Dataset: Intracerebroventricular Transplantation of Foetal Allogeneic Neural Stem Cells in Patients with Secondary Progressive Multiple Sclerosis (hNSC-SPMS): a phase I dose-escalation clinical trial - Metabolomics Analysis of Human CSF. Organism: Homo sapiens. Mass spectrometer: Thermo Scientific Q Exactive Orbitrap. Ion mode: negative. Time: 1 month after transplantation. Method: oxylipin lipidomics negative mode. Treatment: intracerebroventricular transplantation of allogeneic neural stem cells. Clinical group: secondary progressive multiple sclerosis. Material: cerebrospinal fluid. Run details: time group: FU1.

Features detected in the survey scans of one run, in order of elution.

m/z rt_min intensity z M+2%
353.0142 2.53 2.6e4 - -
405.9256 2.53 2.2e4 - -
397.2057 2.55 3.5e4 - -
182.9208 2.56 2.5e4 - -
239.9494 2.56 4.4e4 - -
409.2237 2.57 2.8e4 - -
237.0440 2.57 2.8e4 - -
253.9552 2.58 7.5e4 - -
219.8453 2.58 2.9e4 - -
417.2134 2.59 4.0e4 - -
127.0388 2.59 2.9e4 - -
411.2392 2.60 5.2e4 - -
367.1587 2.61 1.6e5 1 -
152.0344 2.61 7.7e4 - -
487.2553 2.61 4.5e4 - -
240.9110 2.62 3.4e4 - -
181.8968 2.63 3.5e4 - -
240.0640 2.63 2.3e4 - -
371.1900 2.64 3.1e5 1 6
238.0775 2.64 4.4e4 - -
180.9232 2.64 3.6e4 - -
287.0448 2.65 3.0e5 - -
242.0379 2.65 1.9e5 1 -
243.0358 2.65 1.6e5 - -
211.0461 2.65 1.6e5 - -
365.9040 2.65 9.5e4 1 74
168.9986 2.65 9.2e4 - -
340.9640 2.65 6.6e4 - -
385.9620 2.65 5.5e4 - -
271.1555 2.65 5.3e4 - -
277.0159 2.65 5.1e4 - -
151.9875 2.65 4.7e4 - -
375.9329 2.65 4.6e4 - -
257.1760 2.65 3.7e4 - -
152.9673 2.65 3.5e4 - -
152.9847 2.65 3.2e4 - -
485.9778 2.65 2.9e4 - -
330.9353 2.65 2.8e4 - -
288.0438 2.66 4.6e4 - -
320.8866 2.66 3.3e4 - -
289.0415 2.66 2.9e4 - -
146.9224 2.67 6.1e4 - -
257.9137 2.67 3.4e4 - -
243.0697 2.68 2.2e5 1 -
307.8563 2.68 4.1e4 - -
152.9776 2.69 5.5e4 - -
156.9984 2.71 3.6e4 - -
150.9146 2.71 3.0e4 - -
114.9351 2.71 2.6e4 - -
369.1745 2.72 9.0e4 1 -
255.8224 2.73 2.2e4 - -
195.0844 2.74 3.2e4 - -
215.1286 2.75 1.2e5 1 -
212.9157 2.75 3.1e4 - -
180.9726 2.77 1.1e5 - -
431.2291 2.77 9.9e4 1 -
245.0833 2.77 3.6e4 - -
309.0885 2.78 2.2e4 - -
310.1640 2.80 2.4e5 1 -
264.1584 2.80 8.3e4 - -
300.1351 2.80 6.4e4 - -
225.1495 2.80 5.3e4 - -
354.1905 2.80 3.0e4 - -
387.0985 2.80 2.8e4 - -
378.1512 2.80 2.2e4 - -
237.0440 2.81 3.2e4 - -
240.0639 2.81 3.1e4 - -
127.0388 2.81 3.0e4 - -
342.1013 2.81 2.9e4 - -
661.9982 2.81 2.2e4 - -
775.6809 2.82 3.1e4 - -
226.9868 2.82 8.0e4 - -
221.9831 2.83 4.6e4 - -
192.0662 2.83 2.5e4 - -
146.9224 2.84 6.1e4 - -
225.0074 2.85 9.3e4 - -
345.0323 2.85 4.8e4 - -
166.0501 2.85 4.1e4 - -
353.0141 2.85 4.1e4 - -
300.0258 2.85 1.3e5 - -
301.0236 2.85 9.1e4 - -
367.0141 2.85 3.2e4 - -
251.0963 2.86 3.3e4 - -
510.2538 2.86 2.3e4 - -
254.6232 2.86 2.2e4 - -
247.9828 2.87 2.7e4 - -
369.1745 2.88 1.9e5 1 -
127.0387 2.88 2.7e4 - -
183.9124 2.93 3.2e4 - -
127.0387 2.93 2.5e4 - -
221.0818 2.94 1.9e5 - -
179.0707 2.94 3.7e4 - -
205.9880 2.94 3.5e4 - -
304.0400 2.97 3.7e4 - -
273.1711 2.98 5.9e4 - -
172.8293 2.98 3.9e4 - -
269.1399 2.98 2.7e4 - -
173.1176 2.99 1.0e5 - -
448.3073 3.00 2.2e4 - -
170.8325 3.01 7.7e4 - -
377.0042 3.02 2.3e4 - -
221.0818 3.02 1.8e5 1 -
613.3601 3.02 1.0e5 1 -
302.0054 3.02 7.9e4 - -
282.9953 3.02 4.7e4 - -
303.0028 3.03 6.2e4 - -
347.0115 3.03 5.7e4 - -
289.0696 3.03 3.6e4 - -
281.1372 3.04 3.6e4 - -
253.2174 3.05 3.5e4 - -
211.1336 3.05 3.5e4 - -
299.1867 3.05 3.1e4 - -
479.9441 3.05 2.7e4 - -
449.2762 3.05 2.5e4 - -
371.0777 3.06 2.3e4 - -
317.1973 3.07 3.7e4 - -
509.2393 3.07 2.6e4 - -
375.0249 3.08 2.1e5 1 16
357.0143 3.08 9.2e4 1 17
287.0450 3.09 2.7e4 - -
567.3180 3.09 2.5e4 - -
251.1276 3.09 2.2e4 - -
229.1444 3.10 1.6e5 1 -
255.1967 3.10 4.3e4 - -
439.1532 3.10 4.2e4 - -
403.9462 3.10 3.3e5 1 42
315.0582 3.10 2.1e5 - -
413.9751 3.10 1.3e5 1 -
351.0348 3.10 1.0e5 1 43
291.0162 3.10 8.2e4 - -
385.0217 3.10 5.4e4 - -
300.0431 3.10 5.0e4 - -
316.0575 3.10 4.4e4 - -
368.9772 3.10 3.7e4 - -
317.0546 3.10 3.0e4 - -
439.9229 3.10 2.5e4 - -
511.2916 3.11 1.1e5 1 -
127.0386 3.11 2.6e4 - -
359.0222 3.11 2.4e4 - -
295.1554 3.11 2.2e4 - -
195.1022 3.12 1.2e5 - -
261.0747 3.12 5.5e4 - -
249.1133 3.14 4.6e4 - -
464.3020 3.14 2.9e4 - -
256.1920 3.15 1.3e5 1 -
218.1186 3.15 2.7e4 - -
221.1181 3.16 1.2e5 - -
289.1061 3.16 3.2e4 - -
252.1065 3.16 2.3e4 - -
240.0637 3.16 2.9e4 - -
195.1386 3.19 3.3e4 - -
215.1650 3.20 7.2e4 - -
315.1815 3.22 7.9e4 1 -
209.1543 3.22 1.9e5 1 -
253.1447 3.22 1.0e5 1 -
324.2183 3.22 6.8e4 - -
321.1322 3.22 2.9e4 - -
369.1744 3.24 8.3e4 - -
479.9443 3.25 2.4e4 - -
427.0324 3.26 4.3e4 - -
127.0388 3.26 2.9e4 - -
299.0268 3.27 3.3e5 - -
300.0258 3.27 7.3e4 - -
301.0238 3.27 5.1e4 - -
166.0865 3.27 3.4e4 - -
217.1123 3.27 2.9e4 - -
271.1917 3.27 2.9e4 - -
429.0293 3.27 2.4e4 - -
193.0864 3.27 1.1e5 - -
255.0546 3.27 5.4e4 - -
498.2897 3.27 4.1e4 - -
204.9400 3.27 3.8e4 - -
271.2282 3.27 3.1e4 - -
407.9402 3.27 3.0e4 - -
250.9819 3.27 2.9e4 - -
405.0274 3.27 2.6e4 - -
204.9801 3.27 2.4e4 - -
143.0339 3.27 2.2e4 - -
316.0572 3.28 1.9e5 - -
684.0354 3.28 1.6e5 1 -
434.9912 3.28 1.0e5 1 25
439.9229 3.28 8.3e4 1 84
292.0149 3.28 6.9e4 - -
371.9754 3.28 6.4e4 - -
145.9297 3.28 6.3e4 - -
405.0893 3.28 4.8e4 - -
293.0130 3.28 4.6e4 - -
399.0100 3.28 4.3e4 - -
401.9507 3.28 4.0e4 - -
355.0289 3.28 3.4e4 - -
282.9950 3.28 3.4e4 - -
359.0027 3.28 3.2e4 - -
267.0725 3.28 2.9e4 - -
397.2212 3.28 2.6e4 - -
287.2231 3.28 2.5e4 - -
150.9819 3.28 2.5e4 - -
241.2172 3.28 2.3e4 - -
429.0482 3.28 2.3e4 - -
385.0231 3.28 2.8e5 1 14
413.9749 3.28 2.8e5 1 12
